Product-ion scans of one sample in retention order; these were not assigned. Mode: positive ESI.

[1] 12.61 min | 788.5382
Peak m/z,Int.
124.0864,100
125.0896,24
133.9178,5
229.2620,6
312.3721,6
486.7467,5
495.2662,10
496.2727,19
497.2681,25
551.3043,6
552.3344,14
553.3393,16
609.3966,6
718.2750,5
765.6129,5
766.1528,7
777.7261,5
788.5354,14

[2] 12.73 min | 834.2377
Peak m/z,Int.
91.0569,29
167.0549,62
225.0418,29
239.0941,75
240.0943,27
241.0909,20
285.0087,21
299.0605,100
300.0612,28
301.0586,43
303.0206,16
355.0693,81
356.0697,39
357.0671,60
359.0269,45
360.0264,26
361.0245,29
373.0792,19

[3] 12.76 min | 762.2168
Peak m/z,Int.
91.0568,39
167.0549,61
169.0513,19
225.0420,27
239.0945,45
240.0948,24
241.0909,32
299.0609,65
300.0612,55
301.0585,100
302.0593,34
357.0659,24
359.0285,22
360.0281,31
361.0251,72
362.0262,25
363.0235,22
417.0304,20

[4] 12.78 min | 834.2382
Peak m/z,Int.
91.0567,26
149.0445,17
167.0550,52
221.0834,15
225.0421,30
239.0940,80
241.0911,18
285.0084,21
299.0609,100
300.0619,33
301.0580,39
303.0198,16
355.0687,80
356.0693,44
357.0672,62
359.0278,36
360.0264,22
361.0252,30

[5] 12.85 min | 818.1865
Peak m/z,Int.
91.0568,47
114.0728,13
149.0440,29
167.0547,93
221.0838,19
225.0420,33
239.0941,94
268.9777,12
285.0085,21
299.0605,100
303.0186,15
355.0688,61
359.0271,70
373.0793,12
418.9933,55
475.0013,30
493.0128,17
534.9690,12

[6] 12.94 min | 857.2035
Peak m/z,Int.
62.0891,1
89.9722,1
95.1341,5
105.9264,1
189.9528,1
256.8505,1
265.8931,1
278.2932,1
305.9500,1
307.1231,1
369.8264,1
469.2000,1
517.2162,1
650.4312,1
686.4592,1
761.4664,1
855.2024,4
857.2023,100

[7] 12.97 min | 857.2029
Peak m/z,Int.
69.9857,1
79.9891,1
83.0764,1
95.1323,4
100.8514,1
120.1621,1
127.1262,1
194.8365,1
215.8975,1
216.0595,1
294.0373,1
350.3751,1
443.2348,1
516.9932,1
806.5764,1
831.5521,1
842.5884,1
857.2020,100

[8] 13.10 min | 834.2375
Peak m/z,Int.
91.0569,39
149.0444,23
167.0548,59
221.0832,20
225.0418,29
239.0939,94
240.0947,28
241.0931,17
285.0088,28
299.0608,100
300.0605,44
301.0576,46
355.0688,80
356.0706,40
357.0666,55
359.0262,44
360.0302,18
361.0261,34

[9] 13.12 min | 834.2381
Peak m/z,Int.
91.0567,30
149.0448,20
167.0549,70
225.0423,34
239.0941,91
240.0946,24
241.0918,21
285.0096,22
299.0604,100
300.0615,35
301.0585,39
344.9757,18
355.0685,75
356.0687,35
357.0668,64
359.0284,45
360.0275,24
361.0256,31

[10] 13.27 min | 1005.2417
Peak m/z,Int.
55.0582,3
58.9720,3
70.8942,3
117.1027,3
122.1035,3
170.8630,4
172.8800,3
217.0221,3
323.2895,3
324.9153,4
398.2911,4
477.9336,4
541.8654,3
580.0739,4
590.5256,4
729.2280,3
764.0542,4
1005.2407,100

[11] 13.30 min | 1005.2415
Peak m/z,Int.
56.0840,3
73.0450,4
176.1087,4
229.7702,4
233.0122,4
236.1396,4
259.7195,4
289.1178,4
413.1527,4
518.8549,4
705.1827,4
923.2416,5
975.6460,4
1005.2386,100

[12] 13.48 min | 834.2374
Peak m/z,Int.
91.0568,21
167.0549,57
225.0424,28
239.0936,74
240.0946,23
241.0911,29
285.0087,18
299.0605,100
300.0626,34
301.0583,46
355.0681,80
356.0698,41
357.0660,70
359.0277,40
360.0278,31
361.0250,30
373.0793,17
417.0339,17

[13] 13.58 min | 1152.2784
Peak m/z,Int.
53.0605,5
79.0196,5
125.1370,5
132.1622,7
182.8398,5
195.8605,5
203.0751,5
291.1917,5
319.9829,5
367.0334,5
461.3414,5
461.9403,8
621.6179,5
670.8199,5
672.3629,5
739.3625,6
812.4972,6
1152.2787,100

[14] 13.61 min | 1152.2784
Peak m/z,Int.
65.0392,6
99.1129,7
127.1231,7
128.1406,6
130.8403,6
158.1938,6
275.2885,7
363.1695,6
400.0502,7
418.8425,6
421.4138,6
422.2203,7
435.8463,7
470.6837,7
502.9570,6
753.8820,7
1031.5262,7
1152.2781,100

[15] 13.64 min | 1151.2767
Peak m/z,Int.
57.0709,5
73.0373,5
76.0130,5
124.8335,5
186.1397,5
299.7701,6
386.9973,5
390.8065,5
468.0534,5
511.5014,6
571.4847,6
705.7439,6
778.7949,6
855.1605,9
1054.0020,8
1128.5912,6
1151.2782,100

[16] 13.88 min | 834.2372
Peak m/z,Int.
91.0569,23
149.0433,15
167.0547,56
225.0426,26
239.0937,77
240.0938,22
241.0898,21
285.0085,19
299.0606,100
300.0624,34
301.0589,44
303.0190,15
355.0680,73
356.0701,30
357.0652,53
359.0269,35
360.0288,16
361.0265,27

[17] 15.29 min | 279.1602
Peak m/z,Int.
91.8852,33
103.9360,33
125.1441,30
149.0231,89
167.0338,34
173.1473,35
191.1064,64
197.1741,31
203.1415,29
215.1063,32
217.1206,30
219.1013,81
219.1366,31
233.1189,73
233.1530,56
261.1128,34
261.1479,40
279.1620,100

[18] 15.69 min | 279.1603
Peak m/z,Int.
86.9847,26
149.0222,100
159.0798,26
173.0959,30
177.0902,54
187.1121,40
191.1061,61
205.0847,40
205.1220,54
215.1077,50
219.0641,30
219.1018,74
219.1370,29
233.1160,96
243.1018,28
261.1145,69
261.1491,71
279.1609,63

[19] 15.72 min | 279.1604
Peak m/z,Int.
149.0224,96
167.0343,42
187.1107,36
191.1066,48
201.0906,35
205.1221,46
215.1062,23
219.0639,42
219.1012,71
219.1374,34
223.9939,23
233.0803,22
233.1162,83
233.1531,36
244.0246,23
261.1085,85
261.1482,36
279.1606,100

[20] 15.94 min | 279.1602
Peak m/z,Int.
98.8710,19
116.9525,21
149.0232,100
167.0329,30
173.0588,20
175.0733,31
177.0910,34
191.1055,20
205.1216,26
209.0569,18
215.1049,45
219.1005,60
220.7552,18
233.0795,28
233.1157,69
233.1519,39
261.1116,28
279.1617,57

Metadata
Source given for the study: environmental samples
Mass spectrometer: Q Exactive
Setting: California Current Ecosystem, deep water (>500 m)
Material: deep seawater dissolved organic matter
Data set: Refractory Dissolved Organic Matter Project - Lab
